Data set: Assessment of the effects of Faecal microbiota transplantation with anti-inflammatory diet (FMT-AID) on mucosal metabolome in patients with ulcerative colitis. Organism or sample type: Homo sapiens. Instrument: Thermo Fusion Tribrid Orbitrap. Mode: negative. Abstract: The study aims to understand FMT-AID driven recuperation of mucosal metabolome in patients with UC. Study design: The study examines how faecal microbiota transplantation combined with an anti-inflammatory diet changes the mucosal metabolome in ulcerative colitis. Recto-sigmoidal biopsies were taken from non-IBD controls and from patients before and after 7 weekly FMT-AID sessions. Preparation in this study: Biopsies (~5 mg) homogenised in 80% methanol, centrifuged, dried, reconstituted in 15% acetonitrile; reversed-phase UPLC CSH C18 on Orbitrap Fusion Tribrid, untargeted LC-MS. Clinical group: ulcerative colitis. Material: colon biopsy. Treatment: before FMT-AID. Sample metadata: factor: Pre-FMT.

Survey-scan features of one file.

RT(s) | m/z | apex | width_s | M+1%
195 | 170.871 | 1.7e4 | 89 | -
195 | 189.871 | 1.6e4 | 63 | -
197 | 241.883 | 1.4e5 | 87 | -
197 | 192.929 | 7.8e4 | 90 | -
197 | 186.930 | 7.5e4 | 92 | -
197 | 265.851 | 6.7e4 | 78 | -
197 | 339.993 | 4.7e4 | 151 | -
197 | 291.866 | 4.5e4 | 82 | -
197 | 307.891 | 4.0e4 | 85 | -
197 | 460.019 | 2.5e4 | 89 | -
197 | 329.839 | 1.8e4 | 82 | -
197 | 175.959 | 1.7e4 | 92 | -
197 | 127.870 | 1.7e4 | 75 | -
199 | 255.823 | 1.8e5 | 75 | -
199 | 280.826 | 9.1e4 | 66 | -
199 | 205.840 | 9.0e4 | 71 | -
199 | 217.866 | 7.7e4 | 78 | -
199 | 371.902 | 6.1e4 | 83 | -
199 | 220.814 | 5.3e4 | 66 | -
199 | 218.817 | 5.3e4 | 57 | -
199 | 267.848 | 4.7e4 | 80 | -
199 | 288.858 | 3.5e4 | 64 | -
199 | 254.917 | 2.9e4 | 66 | -
199 | 257.914 | 2.5e4 | 85 | -
199 | 232.945 | 2.4e4 | 101 | -
199 | 356.831 | 2.0e4 | 82 | -
199 | 223.849 | 1.9e4 | 63 | -
199 | 328.904 | 1.9e4 | 80 | -
199 | 221.852 | 1.8e4 | 66 | -
199 | 136.863 | 1.7e4 | 73 | -
201 | 215.869 | 1.2e5 | 77 | -
201 | 207.837 | 8.7e4 | 70 | -
201 | 242.944 | 8.1e4 | 99 | -
201 | 219.846 | 7.4e4 | 77 | -
201 | 160.842 | 6.8e4 | 92 | -
201 | 275.880 | 6.4e4 | 87 | -
201 | 230.843 | 5.3e4 | 50 | -
201 | 221.843 | 5.0e4 | 77 | -
201 | 123.946 | 4.3e4 | 105 | -
201 | 242.852 | 3.7e4 | 61 | -
201 | 206.973 | 2.5e4 | 94 | -
201 | 231.872 | 2.5e4 | 85 | -
201 | 121.905 | 2.3e4 | 77 | -
201 | 309.857 | 2.2e4 | 85 | -
201 | 210.867 | 1.9e4 | 57 | -
201 | 89.026 | 1.8e4 | 58 | -
201 | 203.937 | 1.8e4 | 85 | -
201 | 92.928 | 1.6e4 | 103 | -
201 | 237.908 | 1.6e4 | 83 | -
201 | 536.824 | 1.5e4 | 78 | -
202 | 285.909 | 1.8e5 | 89 | -
202 | 142.914 | 1.7e5 | 82 | -
202 | 146.939 | 1.7e5 | 90 | -
202 | 273.073 | 8.2e4 | 14 | -
202 | 144.067 | 7.5e4 | 77 | -
202 | 98.956 | 6.4e4 | 151 | -
202 | 227.895 | 5.6e4 | 89 | -
202 | 307.857 | 4.2e4 | 85 | -
202 | 142.996 | 2.9e4 | 105 | -
202 | 420.842 | 2.5e4 | 80 | -
202 | 240.872 | 2.2e4 | 82 | -
202 | 264.873 | 1.8e4 | 80 | -
202 | 160.976 | 1.7e4 | 80 | -
202 | 148.879 | 1.6e4 | 42 | -
202 | 424.819 | 1.5e4 | 77 | -
204 | 238.875 | 5.7e4 | 59 | -
204 | 180.900 | 5.1e4 | 87 | -
204 | 227.067 | 4.1e4 | 14 | -
204 | 157.012 | 3.6e4 | 110 | -
204 | 325.863 | 2.6e4 | 85 | -
204 | 290.063 | 2.3e4 | 12 | -
204 | 136.910 | 2.1e4 | 89 | -
204 | 188.933 | 2.0e4 | 82 | -
204 | 359.853 | 1.8e4 | 78 | -
206 | 239.903 | 2.8e5 | 87 | -
206 | 278.829 | 1.4e5 | 63 | -
206 | 157.901 | 1.0e5 | 78 | -
206 | 196.885 | 9.2e4 | 108 | -
206 | 263.044 | 3.0e4 | 14 | -
206 | 290.854 | 2.7e4 | 82 | -
206 | 226.966 | 2.6e4 | 85 | -
206 | 122.894 | 2.4e4 | 99 | -
206 | 200.851 | 2.3e4 | 68 | -
206 | 134.866 | 2.1e4 | 90 | -
206 | 143.935 | 1.7e4 | 87 | -
206 | 232.932 | 1.7e4 | 89 | -
206 | 275.906 | 1.7e4 | 80 | -
208 | 225.898 | 2.0e5 | 89 | -
208 | 158.979 | 1.2e5 | 103 | -
208 | 155.874 | 1.0e5 | 80 | -
208 | 228.846 | 8.2e4 | 54 | -
208 | 335.892 | 5.0e4 | 87 | -
208 | 210.880 | 3.5e4 | 61 | -
208 | 157.872 | 3.2e4 | 40 | -
208 | 236.878 | 2.6e4 | 108 | -
208 | 241.824 | 1.9e4 | 42 | -
208 | 282.823 | 1.8e4 | 66 | -
208 | 166.924 | 1.7e4 | 98 | -
209 | 102.957 | 1.0e5 | 115 | -
209 | 176.875 | 8.5e4 | 83 | -
209 | 303.914 | 8.3e4 | 85 | -
209 | 183.848 | 6.2e4 | 71 | -
209 | 352.854 | 5.9e4 | 85 | -
209 | 162.893 | 5.0e4 | 121 | -
209 | 199.881 | 3.7e4 | 54 | -
209 | 209.834 | 3.0e4 | 68 | -
209 | 299.920 | 2.3e4 | 89 | -
209 | 347.028 | 2.2e4 | 43 | -
209 | 182.897 | 1.7e4 | 78 | -
209 | 231.854 | 1.5e4 | 71 | -
211 | 186.904 | 2.2e5 | 78 | -
211 | 164.948 | 1.2e5 | 110 | -
211 | 258.916 | 6.3e4 | 87 | -
211 | 135.902 | 4.7e4 | 90 | -
211 | 185.845 | 4.4e4 | 63 | -
211 | 102.949 | 4.4e4 | 87 | -
211 | 402.200 | 3.5e4 | 43 | -
211 | 187.904 | 2.8e4 | 56 | -
211 | 316.948 | 2.7e4 | 77 | -
211 | 178.872 | 2.3e4 | 80 | -
211 | 91.005 | 2.3e4 | 49 | -
211 | 180.879 | 2.0e4 | 68 | -
211 | 220.909 | 2.0e4 | 77 | -
211 | 143.914 | 1.8e4 | 61 | -
211 | 96.962 | 1.7e4 | 23 | -
211 | 142.953 | 1.6e4 | 63 | -
213 | 248.961 | 6.4e4 | 99 | -
213 | 180.973 | 5.7e4 | 103 | -
213 | 252.917 | 3.7e4 | 90 | -
213 | 555.108 | 1.5e4 | 26 | -
215 | 129.056 | 1.1e5 | 312 | -
215 | 127.015 | 5.5e4 | 375 | -
215 | 326.904 | 3.4e4 | 80 | -
215 | 259.130 | 3.3e4 | 28 | -
215 | 301.835 | 2.7e4 | 54 | -
215 | 251.853 | 2.2e4 | 50 | -
215 | 347.052 | 2.1e4 | 19 | -
215 | 617.961 | 2.0e4 | 90 | -
215 | 91.005 | 1.9e4 | 21 | -
215 | 400.257 | 1.8e4 | 45 | -
215 | 375.844 | 1.7e4 | 70 | -
215 | 283.903 | 1.6e4 | 78 | -
216 | 233.931 | 8.2e4 | 90 | -
216 | 146.961 | 2.4e4 | 103 | -
216 | 277.877 | 2.3e4 | 83 | -
216 | 426.023 | 2.0e4 | 106 | -
216 | 158.909 | 1.9e4 | 71 | -
218 | 248.904 | 2.2e4 | 71 | -
218 | 236.886 | 2.0e4 | 83 | -
218 | 234.002 | 1.6e4 | 50 | -
218 | 193.877 | 1.6e4 | 49 | -
218 | 482.031 | 1.5e4 | 32 | -
220 | 145.050 | 1.3e5 | 10 | -
220 | 178.880 | 4.7e4 | 61 | -
220 | 305.079 | 2.8e4 | 7 | -
220 | 239.087 | 2.0e4 | 16 | -
222 | 329.086 | 2.5e5 | 10 | 10
222 | 134.047 | 1.6e5 | 14 | -
222 | 266.090 | 4.6e4 | 9 | -
222 | 411.012 | 4.1e4 | 10 | -
222 | 325.073 | 3.7e4 | 10 | -
222 | 113.989 | 2.5e4 | 106 | -
222 | 236.927 | 2.2e4 | 87 | -
222 | 390.955 | 2.1e4 | 7 | -
222 | 206.855 | 2.0e4 | 54 | -
223 | 451.121 | 1.3e5 | 10 | 19
223 | 267.099 | 3.6e4 | 30 | -
223 | 364.056 | 2.7e4 | 21 | -
223 | 91.005 | 2.3e4 | 40 | -
223 | 441.092 | 2.2e4 | 7 | -
223 | 445.982 | 1.9e4 | 32 | -
223 | 313.093 | 1.7e4 | 7 | -
225 | 384.099 | 8.2e4 | 10 | -
225 | 116.930 | 5.7e4 | 30 | -
225 | 304.034 | 5.4e4 | 21 | -
225 | 347.027 | 4.3e4 | 19 | -
225 | 628.058 | 2.0e4 | 90 | -
225 | 444.024 | 1.9e4 | 38 | -
225 | 541.946 | 1.8e4 | 23 | -
225 | 444.973 | 1.5e4 | 19 | -
227 | 384.033 | 8.9e4 | 59 | -
227 | 414.044 | 8.1e4 | 32 | -
227 | 544.238 | 6.6e4 | 23 | 23
227 | 615.312 | 4.2e4 | 19 | -
227 | 430.039 | 3.4e4 | 59 | -
227 | 587.031 | 3.4e4 | 105 | -
227 | 491.963 | 3.1e4 | 28 | -
227 | 609.076 | 3.0e4 | 21 | -
227 | 307.034 | 2.9e4 | 30 | -
227 | 513.945 | 2.9e4 | 26 | -
227 | 201.124 | 2.4e4 | 26 | -
227 | 452.021 | 2.0e4 | 57 | -
227 | 506.974 | 1.9e4 | 63 | -
227 | 580.202 | 1.8e4 | 9 | -
227 | 524.104 | 1.5e4 | 21 | -
229 | 237.089 | 1.7e5 | 12 | 15
229 | 445.008 | 1.1e5 | 28 | -
229 | 404.999 | 4.9e4 | 30 | -
229 | 173.468 | 2.8e4 | 54 | -
229 | 305.075 | 1.9e4 | 7 | -
229 | 363.048 | 1.7e4 | 28 | -
229 | 426.981 | 1.7e4 | 32 | -
229 | 710.099 | 1.5e4 | 16 | -
229 | 188.888 | 1.5e4 | 101 | -
230 | 446.966 | 1.0e5 | 28 | -
230 | 445.958 | 9.0e4 | 26 | -
230 | 437.010 | 8.1e4 | 30 | 14
230 | 599.098 | 6.0e4 | 28 | 24
230 | 445.017 | 5.0e4 | 30 | -
230 | 617.109 | 4.1e4 | 26 | -
230 | 418.980 | 3.7e4 | 17 | -
230 | 466.990 | 3.6e4 | 45 | -
230 | 160.061 | 3.1e4 | 12 | -
230 | 251.104 | 2.6e4 | 24 | -
230 | 294.110 | 2.3e4 | 14 | -
230 | 404.015 | 2.1e4 | 28 | -
230 | 274.141 | 2.1e4 | 12 | -
230 | 467.000 | 1.9e4 | 45 | -
230 | 448.965 | 1.8e4 | 28 | -
230 | 384.997 | 1.7e4 | 25 | -
230 | 486.233 | 1.6e4 | 17 | -
230 | 621.080 | 1.6e4 | 12 | -
230 | 289.886 | 1.6e4 | 78 | -
232 | 305.018 | 1.9e5 | 26 | 10
232 | 568.311 | 9.4e4 | 16 | 29
232 | 122.025 | 8.8e4 | 133 | -
232 | 415.028 | 7.1e4 | 26 | -
232 | 348.038 | 6.9e4 | 32 | -
232 | 509.094 | 5.4e4 | 19 | -
232 | 430.993 | 3.2e4 | 26 | -
232 | 238.095 | 3.2e4 | 19 | -
232 | 695.089 | 3.1e4 | 19 | -
232 | 105.960 | 3.1e4 | 65 | -
232 | 432.018 | 2.5e4 | 28 | -
232 | 440.012 | 2.1e4 | 21 | -
232 | 440.962 | 2.0e4 | 14 | -
232 | 418.097 | 1.6e4 | 28 | -
232 | 457.206 | 1.5e4 | 9 | -
234 | 187.109 | 5.6e4 | 10 | -
234 | 317.100 | 4.8e4 | 14 | -
234 | 347.050 | 4.2e4 | 26 | -
234 | 184.986 | 3.6e4 | 140 | -
234 | 558.327 | 3.5e4 | 19 | -
234 | 326.136 | 3.1e4 | 9 | -
234 | 497.274 | 2.3e4 | 16 | -
236 | 166.015 | 1.5e5 | 85 | -
237 | 673.198 | 1.8e5 | 5 | -
237 | 325.033 | 1.7e5 | 14 | 11
237 | 385.010 | 1.6e5 | 11 | -
237 | 468.112 | 1.5e5 | 7 | -
237 | 182.046 | 1.2e5 | 9 | -
237 | 441.093 | 1.2e5 | 7 | -
237 | 397.032 | 9.1e4 | 12 | 13
237 | 387.024 | 8.3e4 | 12 | -
237 | 413.005 | 7.6e4 | 12 | -
237 | 464.099 | 7.4e4 | 7 | -
237 | 352.052 | 7.1e4 | 12 | -
237 | 405.116 | 6.2e4 | 7 | -
237 | 637.104 | 5.4e4 | 12 | -
237 | 415.005 | 4.4e4 | 11 | -
237 | 406.993 | 3.8e4 | 14 | -
237 | 267.090 | 3.6e4 | 7 | -
237 | 461.978 | 3.6e4 | 46 | -
237 | 443.090 | 3.5e4 | 7 | -
237 | 410.002 | 2.6e4 | 9 | -
237 | 656.055 | 2.0e4 | 7 | -
237 | 417.001 | 1.8e4 | 9 | -
237 | 408.094 | 1.6e4 | 7 | -
237 | 138.056 | 1.5e4 | 12 | -
239 | 267.083 | 2.5e5 | 9 | -
239 | 596.173 | 2.4e5 | 5 | -
239 | 586.144 | 1.9e5 | 7 | -
239 | 367.000 | 1.5e5 | 11 | -
239 | 267.063 | 1.3e5 | 7 | -
239 | 588.067 | 1.3e5 | 7 | -
239 | 633.122 | 1.2e5 | 7 | -
239 | 598.152 | 1.1e5 | 7 | -
239 | 267.084 | 8.7e4 | 12 | -
239 | 635.082 | 8.5e4 | 7 | -
239 | 313.080 | 8.1e4 | 7 | -
239 | 267.087 | 7.3e4 | 11 | -
239 | 625.125 | 7.0e4 | 9 | -
239 | 66.768 | 5.4e4 | 9 | -
239 | 591.111 | 5.4e4 | 11 | -
239 | 343.090 | 4.8e4 | 7 | -
239 | 268.067 | 4.6e4 | 7 | -
239 | 351.036 | 4.3e4 | 11 | -
239 | 66.769 | 3.9e4 | 9 | -
239 | 593.115 | 3.8e4 | 7 | -
239 | 619.109 | 3.6e4 | 7 | -
239 | 302.136 | 3.6e4 | 11 | -
239 | 357.106 | 3.2e4 | 9 | -
239 | 336.059 | 2.1e4 | 9 | -
239 | 331.067 | 2.0e4 | 9 | -
241 | 328.091 | 2.1e5 | 7 | 10
241 | 318.062 | 1.9e5 | 9 | -
241 | 630.133 | 1.5e5 | 11 | 22
241 | 572.149 | 1.4e5 | 7 | -
241 | 345.081 | 9.2e4 | 9 | -
241 | 380.053 | 8.7e4 | 11 | 40
241 | 611.184 | 7.4e4 | 7 | -
241 | 283.082 | 5.9e4 | 7 | -
241 | 147.066 | 3.9e4 | 16 | -
241 | 150.042 | 3.8e4 | 7 | -
241 | 427.008 | 3.8e4 | 9 | -
241 | 400.021 | 3.7e4 | 9 | -
241 | 610.127 | 1.9e4 | 11 | -
241 | 293.071 | 1.9e4 | 7 | -
243 | 350.073 | 2.7e5 | 9 | 11
243 | 403.049 | 1.5e5 | 14 | -
243 | 235.083 | 6.7e4 | 7 | -
243 | 380.061 | 3.3e4 | 26 | -
243 | 245.115 | 2.5e4 | 11 | -
243 | 418.060 | 2.5e4 | 9 | -
243 | 340.044 | 2.2e4 | 9 | -
243 | 652.116 | 1.7e4 | 9 | -
244 | 547.121 | 1.3e5 | 7 | -
244 | 240.052 | 6.2e4 | 24 | -
244 | 397.174 | 5.7e4 | 9 | -
244 | 557.270 | 3.3e4 | 9 | -
244 | 110.025 | 2.1e4 | 56 | -
244 | 643.344 | 1.9e4 | 12 | -
244 | 471.037 | 1.6e4 | 11 | -
246 | 444.138 | 1.5e5 | 7 | -
246 | 490.144 | 9.5e4 | 7 | -
246 | 130.944 | 9.1e4 | 26 | -
246 | 192.034 | 7.0e4 | 16 | -
246 | 418.031 | 6.9e4 | 17 | -
246 | 419.989 | 6.4e4 | 16 | 23
246 | 144.045 | 6.1e4 | 10 | -
246 | 441.200 | 5.4e4 | 9 | -
246 | 418.980 | 4.4e4 | 17 | -
246 | 360.971 | 3.6e4 | 23 | -
246 | 410.032 | 3.2e4 | 17 | -
246 | 352.854 | 2.6e4 | 17 | -
246 | 532.191 | 2.3e4 | 9 | -
246 | 179.936 | 1.9e4 | 17 | -
246 | 177.023 | 1.8e4 | 9 | -
246 | 346.163 | 1.8e4 | 7 | -
246 | 226.918 | 1.7e4 | 14 | -
246 | 441.970 | 1.7e4 | 19 | -
246 | 171.947 | 1.6e4 | 17 | -
246 | 268.130 | 1.5e4 | 10 | -
248 | 350.110 | 2.7e5 | 38 | 14
248 | 313.040 | 2.2e5 | 9 | -
248 | 275.065 | 1.8e5 | 9 | 10
248 | 324.032 | 1.3e5 | 17 | -
248 | 132.923 | 1.3e5 | 147 | -
248 | 225.897 | 9.8e4 | 17 | -
248 | 186.904 | 9.5e4 | 17 | -
248 | 142.914 | 7.2e4 | 16 | -
248 | 164.947 | 6.9e4 | 17 | -
248 | 649.069 | 6.7e4 | 10 | -
248 | 241.883 | 6.3e4 | 17 | -
248 | 164.957 | 6.0e4 | 17 | -
248 | 146.061 | 6.0e4 | 7 | -
248 | 408.153 | 4.7e4 | 16 | -
248 | 433.171 | 4.1e4 | 9 | -
248 | 313.542 | 4.1e4 | 7 | -
248 | 215.140 | 3.8e4 | 12 | -
248 | 668.111 | 3.6e4 | 16 | -
248 | 197.902 | 3.5e4 | 19 | -
248 | 347.053 | 3.4e4 | 12 | -
248 | 372.974 | 3.4e4 | 16 | -
248 | 261.851 | 3.3e4 | 17 | -
248 | 317.045 | 3.2e4 | 10 | -
248 | 523.181 | 3.0e4 | 7 | -
248 | 352.000 | 2.9e4 | 7 | -
248 | 116.931 | 2.8e4 | 16 | -
248 | 282.146 | 2.6e4 | 9 | -
248 | 440.013 | 2.3e4 | 10 | -
248 | 404.015 | 2.3e4 | 21 | -
248 | 281.115 | 2.3e4 | 10 | -
248 | 347.030 | 2.3e4 | 12 | -
248 | 215.868 | 2.0e4 | 16 | -
248 | 440.962 | 1.8e4 | 14 | -
248 | 163.061 | 1.8e4 | 16 | -
248 | 315.168 | 1.8e4 | 17 | -
248 | 238.913 | 1.5e4 | 24 | -
248 | 181.938 | 1.5e4 | 16 | -
248 | 175.025 | 1.5e4 | 23 | -
248 | 325.862 | 1.5e4 | 17 | -
250 | 190.928 | 2.7e5 | 21 | -
250 | 412.257 | 2.5e5 | 12 | 19
250 | 221.947 | 2.2e5 | 21 | -
250 | 343.163 | 1.3e5 | 10 | 12
250 | 158.978 | 1.1e5 | 17 | 12
250 | 260.024 | 1.0e5 | 16 | -
250 | 391.017 | 7.3e4 | 61 | -
250 | 242.944 | 6.9e4 | 16 | -
250 | 174.041 | 6.3e4 | 14 | -
250 | 437.010 | 6.2e4 | 16 | -
250 | 459.222 | 5.9e4 | 7 | -
250 | 415.028 | 5.3e4 | 16 | -
250 | 445.957 | 5.2e4 | 17 | -
250 | 714.381 | 5.1e4 | 7 | -
250 | 409.137 | 4.1e4 | 7 | -
250 | 116.930 | 4.0e4 | 14 | -
250 | 248.961 | 3.8e4 | 19 | -
250 | 308.162 | 3.7e4 | 12 | -
